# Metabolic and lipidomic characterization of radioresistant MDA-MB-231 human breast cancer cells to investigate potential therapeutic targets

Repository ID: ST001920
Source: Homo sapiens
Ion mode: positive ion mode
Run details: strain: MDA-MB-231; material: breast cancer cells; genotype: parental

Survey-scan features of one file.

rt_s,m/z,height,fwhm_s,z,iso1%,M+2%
34,835.9,2.0e4,5,1,75,-
34,584.8,2.0e4,4,-,-,-
34,824.9,1.9e4,18,-,-,-
34,579.4,2.8e4,6,-,-,-
34,744.6,2.0e4,4,-,-,-
34,789.9,3.2e4,11,-,-,-
34,748.4,2.6e4,3,-,-,-
34,624.5,1.9e4,3,-,-,-
34,762.4,3.6e4,14,-,-,-
34,895.5,3.0e4,11,-,-,-
34,768.6,2.5e4,7,-,-,-
34,790.5,2.3e4,8,-,-,-
34,703.5,2.1e4,4,-,-,-
34,1037.8,2.0e4,3,-,-,-
34,986.3,1.9e4,7,-,-,-
34,616.4,1.7e4,6,-,-,-
34,1169.5,2.2e4,4,-,-,-
34,616.8,2.2e4,14,-,-,-
34,615.0,2.0e4,15,-,-,-
34,580.1,1.9e4,2,-,-,-
34,793.2,1.8e4,2,-,-,-
34,817.2,3.3e4,10,-,-,-
34,595.2,3.2e4,4,-,-,-
34,833.0,2.4e4,3,-,-,-
34,1036.2,2.4e4,16,-,-,-
34,944.1,2.2e4,7,1,49,-
34,596.6,2.0e4,11,-,-,-
34,613.0,1.8e4,4,-,-,-
34,1098.0,1.8e4,1,1,54,-
34,1052.8,1.7e4,1,-,-,-
34,630.7,1.7e4,2,-,-,-
34,821.1,2.9e4,3,-,-,-
35,564.1,2.6e4,7,-,-,-
35,792.4,1.8e4,6,-,-,-
35,985.7,1.7e4,3,-,-,-
35,508.9,2.0e4,3,-,-,-
35,504.6,1.7e4,3,-,-,-
35,718.5,2.8e4,5,-,-,-
35,798.5,2.4e4,7,-,-,-
35,774.7,2.2e4,1,1,62,-
35,822.1,1.7e4,1,-,-,-
35,808.6,3.1e4,14,-,-,-
35,794.8,2.2e4,1,-,-,-
35,986.4,2.2e4,5,1,74,-
35,537.0,1.9e4,2,-,-,-
35,692.5,1.8e4,2,-,-,-
35,609.6,1.8e4,1,-,-,-
35,794.3,1.8e4,6,-,-,-
35,1041.1,1.7e4,9,-,-,-
35,532.3,3.0e4,1,-,-,-
35,840.9,2.0e4,4,-,-,-
35,781.4,2.0e4,1,-,-,-
35,835.5,1.9e4,10,-,-,-
35,944.1,1.8e4,10,-,-,-
35,848.4,1.7e4,1,-,-,-
35,578.2,3.3e4,7,-,-,-
35,704.7,2.6e4,2,1,53,-
35,797.1,2.1e4,8,-,-,-
35,600.5,2.1e4,9,-,-,-
35,1056.1,1.8e4,2,1,88,-
35,578.0,2.9e4,8,-,-,-
35,896.2,2.7e4,3,-,-,-
35,799.7,2.4e4,2,-,-,-
35,796.5,2.3e4,9,-,-,-
35,835.4,1.9e4,2,-,-,-
35,759.0,3.5e4,3,-,-,-
35,531.9,2.8e4,2,-,-,-
36,797.6,2.6e4,4,-,-,-
36,533.1,2.5e4,3,-,-,-
36,721.4,2.5e4,12,-,-,-
36,676.0,1.9e4,2,-,-,-
36,824.0,1.9e4,2,-,-,-
36,1039.4,1.8e4,3,-,-,-
36,777.3,1.7e4,3,-,-,-
36,752.6,1.7e4,2,-,-,-
36,985.5,2.3e4,7,-,-,-
36,608.7,3.0e4,3,-,-,-
36,625.1,2.4e4,6,-,-,-
36,1032.7,2.2e4,5,1,70,-
36,1035.8,2.2e4,2,-,-,-
36,684.0,2.1e4,2,-,-,-
36,1040.5,2.1e4,4,-,-,-
36,733.1,2.0e4,2,-,-,-
36,537.2,1.9e4,9,-,-,-
36,1168.9,1.8e4,3,-,-,-
36,1009.3,3.5e4,2,-,-,-
36,1034.3,2.7e4,3,-,-,-
36,733.6,3.6e4,6,-,-,-
36,816.6,2.1e4,1,-,-,-
36,609.6,2.0e4,2,-,-,-
36,835.3,1.9e4,5,-,-,-
36,607.6,1.8e4,8,-,-,-
36,1039.6,1.7e4,4,-,-,-
36,1061.6,1.7e4,1,1,78,-
36,610.5,3.5e4,18,-,-,-
36,747.1,2.2e4,2,-,-,-
36,1015.6,1.8e4,1,-,-,-
36,576.7,2.8e4,5,-,-,-
36,676.3,2.3e4,4,-,-,-
36,795.8,2.1e4,13,-,-,-
36,1033.8,1.9e4,11,-,-,-
36,756.6,1.8e4,3,-,-,-
36,1037.1,2.3e4,4,-,-,-
36,1041.7,2.2e4,4,-,-,-
36,1168.5,2.1e4,8,-,-,-
36,775.0,2.0e4,1,-,-,-
36,825.8,1.9e4,4,-,-,-
36,676.6,1.9e4,3,-,-,-
36,703.5,3.5e4,3,1,49,-
36,612.2,2.4e4,4,-,-,-
36,685.1,2.4e4,5,-,-,-
36,1056.5,1.8e4,6,-,-,-
36,742.5,1.7e4,2,-,-,-
37,610.4,2.5e4,3,-,-,-
37,608.3,2.4e4,4,-,-,-
37,1034.8,2.2e4,2,-,-,-
37,834.0,2.1e4,6,-,-,-
37,776.0,1.8e4,14,-,-,-
37,611.1,3.6e4,5,-,-,-
37,585.2,3.1e4,7,-,-,-
37,504.6,2.2e4,2,-,-,-
37,831.5,2.2e4,2,-,-,-
37,565.0,1.9e4,11,-,-,-
37,1042.1,1.7e4,6,-,-,-
37,784.3,3.0e4,1,-,-,-
37,594.2,2.9e4,2,-,-,-
37,896.9,2.3e4,12,-,-,-
37,1053.7,1.7e4,1,-,-,-
37,768.5,3.2e4,4,-,-,-
37,758.2,3.1e4,2,-,-,-
37,718.5,2.7e4,5,-,-,-
37,794.6,2.3e4,7,-,-,-
37,577.2,2.1e4,7,-,-,-
37,735.5,2.0e4,5,-,-,-
37,683.9,1.9e4,4,-,-,-
37,688.1,1.9e4,3,-,-,-
37,705.3,1.7e4,5,-,-,-
37,577.0,2.5e4,3,-,-,-
37,615.0,2.2e4,5,-,-,-
37,607.9,2.2e4,4,-,-,-
37,522.5,1.9e4,6,-,-,-
37,1155.9,1.9e4,6,-,-,-
37,763.0,1.7e4,1,-,-,-
37,623.1,1.7e4,6,-,-,-
37,780.4,1.7e4,7,-,-,-
37,782.7,3.6e4,1,1,65,-
37,1009.1,3.2e4,1,-,-,-
37,746.3,2.7e4,1,-,-,-
37,1043.9,2.1e4,2,1,75,-
37,686.1,2.0e4,10,-,-,-
37,610.9,3.3e4,10,1,63,-
37,734.5,3.3e4,8,-,-,-
37,747.5,2.7e4,8,-,-,-
37,748.5,2.1e4,9,-,-,-
37,1014.8,2.0e4,3,-,-,-
37,522.8,2.3e4,10,-,-,-
37,768.4,2.3e4,9,1,56,-
37,796.0,2.0e4,3,-,-,-
37,825.9,1.9e4,5,-,-,-
37,693.3,1.9e4,5,-,-,-
37,824.5,1.9e4,5,-,-,-
38,804.9,3.2e4,6,-,-,-
38,611.3,2.7e4,5,-,-,-
38,625.3,2.2e4,1,-,-,-
38,670.9,2.3e4,10,-,-,-
38,797.2,2.2e4,6,-,-,-
38,508.8,2.0e4,2,-,-,-
38,777.4,1.9e4,2,-,-,-
38,834.6,1.9e4,1,-,-,-
38,1043.1,1.7e4,4,-,-,-
38,943.8,1.7e4,4,-,-,-
38,608.7,2.9e4,6,-,-,-
38,800.0,2.7e4,2,-,-,-
38,808.9,2.3e4,3,-,-,-
38,823.2,2.2e4,7,-,-,-
38,1037.8,2.1e4,6,-,-,-
38,591.5,1.7e4,2,-,-,-
38,599.0,1.7e4,4,-,-,-
38,718.6,2.2e4,1,-,-,-
38,811.5,2.1e4,3,-,-,-
38,792.3,2.0e4,9,-,-,-
38,809.6,2.0e4,7,-,-,-
38,586.1,1.8e4,5,-,-,-
38,742.5,1.7e4,2,-,-,-
38,792.8,1.7e4,5,-,-,-
38,832.7,2.4e4,9,-,-,-
38,592.8,2.4e4,14,-,-,-
38,704.4,2.3e4,4,-,-,-
38,895.0,2.0e4,2,-,-,-
38,1014.3,2.9e4,9,-,-,-
38,592.9,2.8e4,7,-,-,-
38,1009.0,2.7e4,3,-,-,-
38,686.3,2.6e4,2,-,-,-
38,585.3,2.6e4,2,-,-,-
38,706.5,2.4e4,4,-,-,-
38,1024.4,2.0e4,1,-,-,-
38,1070.9,1.9e4,4,1,107,-
38,759.7,3.4e4,4,-,-,-
38,816.9,3.1e4,12,-,-,-
38,626.8,2.7e4,2,-,-,-
38,906.0,2.0e4,8,-,-,-
38,791.3,1.9e4,11,-,-,-
38,810.1,1.8e4,1,-,-,-
38,1086.9,1.7e4,3,-,-,-
38,1169.4,2.1e4,2,-,-,-
38,680.1,2.1e4,6,-,-,-
38,1070.4,1.9e4,3,-,-,-
38,630.9,1.9e4,3,-,-,-
38,612.8,1.8e4,5,-,-,-
38,1040.9,1.7e4,5,-,-,-
39,508.7,2.5e4,4,-,-,-
39,822.2,2.1e4,7,-,-,-
39,580.1,1.9e4,2,-,-,-
39,812.1,1.8e4,3,-,-,-
39,775.3,2.7e4,9,-,-,-
39,822.4,2.6e4,4,-,-,-
39,811.6,2.2e4,9,-,-,-
39,1038.4,1.9e4,9,1,96,-
39,718.8,1.8e4,1,-,-,-
39,986.4,2.8e4,5,-,-,-
39,798.5,2.5e4,20,-,-,-
39,834.3,2.1e4,10,-,-,-
39,609.6,2.0e4,2,-,-,-
39,677.1,1.8e4,12,-,-,-
39,749.5,1.7e4,5,-,-,-
39,613.0,2.2e4,11,1,61,-
39,833.0,1.9e4,1,-,-,-
39,702.4,1.7e4,8,-,-,-
39,565.3,1.7e4,2,-,-,-
39,642.4,1.7e4,7,-,-,-
39,687.4,2.2e4,9,-,-,-
39,774.9,2.1e4,12,-,-,-
39,823.6,1.9e4,4,-,-,-
39,894.9,2.2e4,6,-,-,-
39,686.2,2.0e4,7,-,-,-
39,825.6,1.9e4,10,-,-,-
39,796.4,2.2e4,5,-,-,-
39,721.1,1.9e4,3,-,-,-
39,707.4,1.7e4,1,-,-,-
39,785.8,3.4e4,1,-,-,-
39,762.6,3.3e4,4,-,-,-
39,748.5,2.4e4,5,-,-,-
39,1027.1,1.9e4,2,-,-,-
39,894.7,1.9e4,3,-,-,-
39,1169.0,1.7e4,6,-,-,-
40,783.5,3.3e4,8,-,-,-
40,704.4,2.3e4,9,-,-,-
40,532.5,2.0e4,1,-,-,-
40,747.3,1.9e4,1,-,-,-
40,770.6,1.9e4,2,-,-,-
40,808.3,2.6e4,3,-,-,-
40,772.8,2.2e4,5,-,-,-
40,1014.8,2.1e4,2,-,-,-
40,758.2,3.2e4,2,-,-,-
40,895.3,2.9e4,3,-,-,-
40,703.6,2.4e4,8,-,-,-
40,533.1,1.9e4,4,-,-,-
40,776.3,1.8e4,8,-,-,-
40,844.2,1.7e4,2,1,79,-
40,617.1,1.7e4,9,-,-,-
40,1019.8,1.7e4,2,1,72,-
40,768.5,3.1e4,7,-,-,-
40,985.2,2.7e4,2,-,-,-
40,608.4,2.5e4,4,-,-,-
40,1036.7,2.3e4,7,-,-,-
40,1060.7,2.2e4,2,-,-,-
40,824.2,2.0e4,7,-,-,-
40,584.7,2.0e4,4,-,-,-
40,622.7,1.8e4,3,-,-,-
40,762.7,3.0e4,1,-,-,-
40,810.7,2.5e4,5,-,-,-
40,774.7,2.4e4,8,-,-,-
40,809.2,2.3e4,5,-,-,-
40,627.0,2.3e4,12,-,-,-
40,719.8,2.2e4,4,-,-,-
40,1168.3,2.0e4,3,-,-,-
40,777.3,1.7e4,1,-,-,-
40,834.6,2.2e4,8,1,66,-
40,576.5,3.0e4,12,-,-,-
40,1014.2,2.9e4,9,-,-,-
40,718.4,2.3e4,1,-,-,-
40,591.1,2.1e4,11,-,-,-
40,565.1,2.0e4,9,-,-,-
40,679.9,1.9e4,3,-,-,-
40,537.1,1.8e4,10,-,-,-
41,782.7,2.7e4,2,-,-,-
41,808.9,2.4e4,1,1,71,-
41,720.0,2.3e4,3,-,-,-
41,985.5,2.1e4,8,-,-,-
41,730.6,2.0e4,2,1,69,-
41,769.5,1.9e4,6,-,-,-
41,575.7,1.8e4,2,-,-,-
41,532.2,3.4e4,7,-,-,-
41,1057.5,2.6e4,1,1,49,-
41,986.0,2.5e4,3,-,-,-
41,1056.2,1.9e4,2,-,-,-
41,686.8,1.8e4,9,-,-,-
41,810.5,3.3e4,10,-,-,-
41,610.1,2.9e4,8,-,-,-
41,896.1,2.9e4,8,-,-,-
41,1035.5,2.8e4,2,-,-,-
41,815.2,2.5e4,17,-,-,-
41,504.6,1.9e4,5,-,-,-
41,706.5,2.6e4,8,1,71,-
41,704.5,2.2e4,5,-,-,-
41,812.0,1.9e4,10,-,-,-
41,746.8,2.5e4,1,-,-,-
41,585.0,2.3e4,3,-,-,-
41,919.3,2.0e4,2,-,-,-
41,780.4,1.9e4,2,-,-,-
41,1009.1,3.1e4,4,-,-,-
41,813.8,2.6e4,2,-,-,-
41,686.6,2.1e4,5,-,-,-
41,798.8,2.1e4,6,-,-,-
41,563.8,2.0e4,2,-,-,-
41,703.0,1.8e4,2,-,-,-
41,1008.4,1.7e4,6,-,-,-
41,578.1,2.8e4,9,-,-,-
41,508.6,2.3e4,3,-,-,-
41,776.6,2.2e4,5,-,-,-
41,706.8,2.1e4,2,-,-,-
41,578.7,3.5e4,13,-,-,-
41,832.1,3.1e4,3,-,-,-
41,612.4,2.1e4,4,-,-,-
41,1067.0,1.9e4,1,-,-,-
41,750.3,1.8e4,8,-,-,-
42,610.5,2.7e4,4,-,-,-
42,796.7,2.4e4,8,-,-,-
42,703.6,2.3e4,3,-,-,-
42,685.0,2.2e4,6,-,-,-
42,813.5,1.9e4,10,-,-,-
42,594.4,3.3e4,9,-,-,-
42,595.9,2.6e4,13,-,-,-
42,776.3,2.2e4,5,-,-,-
42,730.4,1.9e4,6,-,-,-
42,831.8,1.7e4,3,-,-,-
42,959.8,1.7e4,1,-,-,-
42,814.7,2.4e4,9,-,-,-
42,562.5,1.9e4,3,-,-,-
42,1040.5,1.7e4,4,-,-,-
42,895.8,3.0e4,2,-,-,-
42,790.3,2.7e4,3,-,-,-
42,806.4,2.5e4,4,-,-,-
42,607.5,2.2e4,18,-,-,-
42,770.5,2.0e4,7,-,-,-
42,763.3,2.0e4,9,-,-,-
42,772.6,1.9e4,7,-,-,-
42,576.5,2.6e4,14,-,-,-
42,627.0,2.4e4,9,-,-,-
42,774.6,2.4e4,12,-,-,-
42,1008.6,2.4e4,8,-,-,-
42,821.5,2.2e4,6,-,-,-
42,823.4,2.0e4,3,-,-,-
42,774.9,2.0e4,1,-,-,-
42,811.4,2.0e4,5,-,-,-
42,734.1,2.0e4,2,-,-,-
42,757.8,1.8e4,4,-,-,-
42,986.4,2.4e4,3,-,-,-
42,579.9,2.2e4,3,-,-,-
42,748.5,2.2e4,3,-,-,-
42,522.6,2.1e4,12,-,-,-
42,780.4,1.7e4,3,-,-,-
42,792.3,1.7e4,2,-,-,-
42,671.3,1.7e4,5,-,-,-
42,610.4,3.1e4,6,-,-,-
42,718.5,2.9e4,6,1,66,-
42,721.4,2.7e4,11,-,-,-
42,1168.4,2.0e4,2,1,84,-
42,685.0,1.8e4,2,-,-,-
42,1036.1,2.6e4,19,-,-,-
42,744.6,1.9e4,10,-,-,-
43,585.2,2.8e4,3,-,-,-
43,799.4,2.3e4,15,-,-,-
43,1105.6,2.2e4,1,-,-,-
43,735.5,2.1e4,12,-,-,-
43,687.1,2.0e4,1,-,-,-
43,754.5,1.9e4,11,-,-,-
43,1033.5,1.8e4,6,-,-,-
43,532.1,3.2e4,5,-,-,-
43,609.0,3.1e4,11,-,-,-
43,832.8,2.5e4,9,-,-,-
43,945.3,2.2e4,2,-,-,-
43,944.1,1.9e4,8,-,-,-
43,1042.4,1.9e4,1,-,-,-
43,504.6,1.7e4,3,-,-,-
43,1013.8,3.6e4,1,-,-,-
43,820.2,3.5e4,1,-,-,-
43,564.2,3.1e4,8,-,-,-
43,579.2,3.0e4,3,-,-,-
43,576.2,2.4e4,4,-,-,-
43,719.9,2.4e4,1,-,-,-
43,1035.2,2.3e4,14,-,-,-
43,825.1,2.1e4,3,-,-,-
43,614.8,2.0e4,5,-,-,-
43,642.1,1.8e4,2,-,-,-
43,986.4,1.8e4,8,-,-,-
43,593.4,2.5e4,6,-,-,-
43,684.2,2.4e4,5,-,-,-
43,1037.3,2.3e4,9,1,68,-
43,522.7,2.2e4,2,-,-,-
